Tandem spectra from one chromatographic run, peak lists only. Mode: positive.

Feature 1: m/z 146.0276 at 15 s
112.020	299
113.028	999
114.029	175
115.023	47
126.036	257
127.037	62
142.035	47
144.046	279

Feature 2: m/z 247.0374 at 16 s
101.007	58
102.023	42
112.017	42
113.024	36
115.022	81
119.017	236
122.067	147
123.050	36
123.076	44
125.007	41
129.017	47
131.013	57
133.057	165
137.027	141
144.045	137
144.996	66
145.034	42
149.029	49
157.011	68
159.013	50
161.025	68
167.034	47
168.994	49
171.005	46
172.987	39
177.022	62
187.003	110
189.020	49
191.000	49
191.020	40
207.030	45
229.027	714
233.010	49
247.038	999

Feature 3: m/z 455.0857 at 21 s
123.053	999
124.056	85
141.015	98
152.067	88
157.010	68
170.078	182
177.036	104
247.038	129
333.040	128

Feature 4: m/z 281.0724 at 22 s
163.048	645
164.052	60
191.042	509
192.045	50
207.037	999
208.040	90
233.052	78

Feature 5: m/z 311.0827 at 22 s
122.069	136
123.053	114
123.077	295
124.084	69
144.045	94
175.048	202
203.042	419
204.046	43
219.037	999
220.040	103
233.052	41
238.096	88
245.051	86
275.062	54
293.072	207

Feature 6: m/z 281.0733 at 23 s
163.048	732
164.051	61
191.043	540
192.046	54
207.038	999
208.041	84
233.052	85

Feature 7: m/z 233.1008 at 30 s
81.044	161
122.071	153
123.079	999
133.077	68
134.060	70
143.057	50
161.070	475
162.057	47
189.064	873
215.086	41
217.058	526
218.060	58
233.101	128

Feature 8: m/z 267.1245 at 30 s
81.043	111
114.036	75
122.070	442
123.077	999
124.085	467
144.045	131
145.054	154
151.097	416
177.111	58
238.099	136
267.127	120

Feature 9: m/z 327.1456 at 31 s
81.045	49
122.070	243
123.078	999
124.085	292
144.046	500
156.046	45
172.041	49
179.091	43
205.113	69
238.099	166
277.109	49
295.120	51
327.145	73

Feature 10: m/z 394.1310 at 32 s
98.024	70
116.030	43
123.055	73
124.078	82
142.085	221
157.013	55
184.095	353
202.105	999
203.110	95

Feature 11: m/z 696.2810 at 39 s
276.073	199
294.084	73
347.110	44
459.162	93
477.172	999
478.175	213
479.176	43

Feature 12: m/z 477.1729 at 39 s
146.013	60
164.022	48
182.033	42
200.060	45
218.068	109
236.080	104
242.098	125
246.064	43
258.068	332
259.067	53
276.074	999
277.076	131
294.083	315
295.087	41
459.163	95
477.172	310

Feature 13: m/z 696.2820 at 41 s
276.074	178
294.084	64
459.162	88
477.173	999
478.176	208

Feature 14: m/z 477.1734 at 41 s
146.012	61
164.021	41
218.068	96
236.078	111
242.098	185
258.066	249
259.042	46
276.073	999
277.077	117
294.084	338
295.089	47
459.163	87
477.174	296

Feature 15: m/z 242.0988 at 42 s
124.077	59
128.001	107
129.018	46
131.003	50
146.013	50
149.014	92
153.048	69
165.028	51
167.023	44
174.010	58
182.034	67
184.097	66
185.101	52
192.021	57
224.086	165
242.100	999

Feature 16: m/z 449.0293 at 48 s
123.055	62
208.009	188
224.023	81
226.019	241
238.019	464
239.018	145
239.995	228
241.002	99
242.100	482
251.996	127
254.033	83
256.029	812
257.030	274
258.009	60
258.040	126
268.014	82
270.008	999
271.013	337
272.014	73
274.038	233
275.040	72
276.024	92
276.074	78
282.009	108
288.014	92
300.020	398
301.021	146
313.998	117
315.007	60
318.031	326
319.029	83
327.082	130
332.008	119
362.019	455
363.022	84
449.029	105

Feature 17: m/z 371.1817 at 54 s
90.056	53
134.061	334
152.071	999
153.074	103
202.106	83
220.118	115

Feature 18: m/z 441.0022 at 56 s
151.096	36
274.989	129
316.986	44
318.977	839
319.983	241
320.980	66
336.988	233
337.991	60
348.974	63
350.969	578
351.971	184
397.013	146
398.018	35
439.008	43
441.001	999

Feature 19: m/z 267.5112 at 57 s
56.968	117
117.994	149
122.070	123
123.077	194
124.087	68
144.046	68
147.983	61
151.981	98
179.980	69
179.999	97
198.002	116
208.008	309
212.009	63
216.018	108
219.003	78
221.017	74
224.019	72
225.007	404
226.020	561
227.021	169
234.005	151
236.013	78
238.993	149
239.999	999
240.998	257
243.022	151
249.998	152
256.003	113
256.998	139
258.008	158
259.009	63

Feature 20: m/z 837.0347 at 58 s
270.009	99
288.019	41
332.009	263
333.013	62
417.026	55
419.021	999
420.022	302
421.023	77
591.977	44
670.014	91
671.014	59
712.009	75
714.001	565
715.005	330
716.005	121

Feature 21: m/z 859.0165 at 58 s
267.127	47
419.022	99
420.023	68
439.007	55
441.003	999
441.145	121
442.005	328
443.005	73
714.001	91
715.005	73
716.003	52

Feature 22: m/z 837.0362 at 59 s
270.009	104
332.009	294
333.011	72
417.026	58
419.021	999
420.023	325
421.022	82
591.978	43
670.013	109
671.015	62
712.005	65
714.002	555
715.003	325
716.005	126

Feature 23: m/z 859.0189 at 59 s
267.128	64
419.020	89
420.023	60
439.007	56
441.003	999
441.145	150
442.006	302
443.006	71
714.002	82
715.005	66

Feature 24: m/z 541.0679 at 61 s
208.009	132
226.019	152
239.997	169
251.997	92
258.009	95
268.014	42
270.009	513
271.011	148
272.008	51
288.020	143
295.989	60
314.002	92
330.016	49
332.010	834
333.011	264
393.043	52
417.025	64
419.021	999
420.023	411
421.025	60

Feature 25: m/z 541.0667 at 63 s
208.010	95
226.020	217
227.020	71
239.996	221
241.001	46
251.999	102
258.007	67
270.011	602
271.010	112
272.016	47
276.017	50
276.070	42
288.021	187
295.986	127
313.999	137
314.999	76
330.016	56
332.009	864
333.010	228
334.016	90
375.028	59
417.028	60
419.020	999
420.021	322
421.027	83

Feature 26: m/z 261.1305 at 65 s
122.071	59
131.002	114
131.049	97
149.011	63
167.021	40
189.052	106
261.130	999

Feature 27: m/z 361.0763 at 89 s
95.016	41
112.016	46
113.022	95
129.017	43
139.002	772
140.010	177
140.067	62
141.018	124
153.016	48
157.013	946
158.015	63
163.072	44
166.997	100
169.012	42
177.038	69
185.045	362
186.050	57
227.017	96
235.023	42
251.021	43
255.015	82
269.034	55
297.025	48
315.036	999
316.037	166
333.045	431

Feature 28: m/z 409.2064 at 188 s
391.197	999
392.197	166
409.208	773

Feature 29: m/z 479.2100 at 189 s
409.181	83
461.207	119
479.215	999

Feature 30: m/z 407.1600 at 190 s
184.089	68
244.098	59
255.089	999
256.091	95
272.091	106
273.099	819
274.103	112
389.148	117
391.196	500
392.198	72
407.158	767

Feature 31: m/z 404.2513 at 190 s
149.014	41
184.087	87
243.089	48
244.094	72
255.089	999
256.093	56
272.090	88
273.100	866
274.106	66
389.148	111
391.199	65

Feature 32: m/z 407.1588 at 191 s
255.089	458
256.091	110
272.091	52
273.100	429
371.137	43
389.146	62
391.196	999
392.199	106
405.170	50
407.159	327

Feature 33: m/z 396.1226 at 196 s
172.088	122
200.083	41
216.076	99
243.090	999
244.092	153
299.048	71
313.066	43
317.057	117
331.074	134
335.070	339
336.073	45
341.058	65
349.086	462
350.089	72
353.077	58
355.075	69
356.125	45
359.069	244
359.138	69
360.071	40
373.084	276
374.090	44
377.079	86
377.149	645
378.153	143
391.096	159

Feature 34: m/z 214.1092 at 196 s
94.066	115
122.061	999
123.064	76
138.056	44
150.056	275
150.092	132
168.067	55

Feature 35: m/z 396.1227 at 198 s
172.086	82
200.083	40
216.078	67
243.090	818
244.092	106
257.104	42
260.072	40
279.093	80
299.051	52
317.059	121
331.074	110
335.072	279
336.067	50
341.059	56
349.084	305
350.088	77
355.077	64
356.121	54
358.064	44
359.069	200
359.141	54
373.085	167
377.082	68
377.150	486
378.152	78
391.094	87
393.213	999
394.217	462

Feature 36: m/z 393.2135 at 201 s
87.046	68
237.138	49
243.090	208
274.097	51
304.105	82
375.146	59
393.214	999

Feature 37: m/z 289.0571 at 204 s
93.033	418
115.024	48
123.049	42
124.050	999
189.002	105
202.110	72
289.057	248

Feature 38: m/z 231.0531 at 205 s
81.034	59
82.042	311
102.968	49
113.007	469
114.010	47
115.022	40
119.001	50
128.984	150
146.995	999
148.992	54

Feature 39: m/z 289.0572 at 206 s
93.033	734
94.036	46
115.023	89
123.041	108
124.050	999
125.052	45
130.048	94
139.053	51
157.018	104
162.018	48
187.995	102
189.004	99
191.011	47
289.057	261

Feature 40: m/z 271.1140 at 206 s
93.059	62
94.067	317
110.061	69
117.038	103
120.045	260
123.057	71
125.072	251
126.080	149
137.072	999
138.057	176
138.079	158
155.084	393
156.091	309
170.029	51
254.087	84
271.114	293

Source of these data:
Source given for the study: food metagenome
Acquired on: maXis
Extract: ethanol
Method: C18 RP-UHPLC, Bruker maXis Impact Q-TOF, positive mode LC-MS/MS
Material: food and beverage
Dataset: Global Foodomics dataset 3500
Keywords: food
Repository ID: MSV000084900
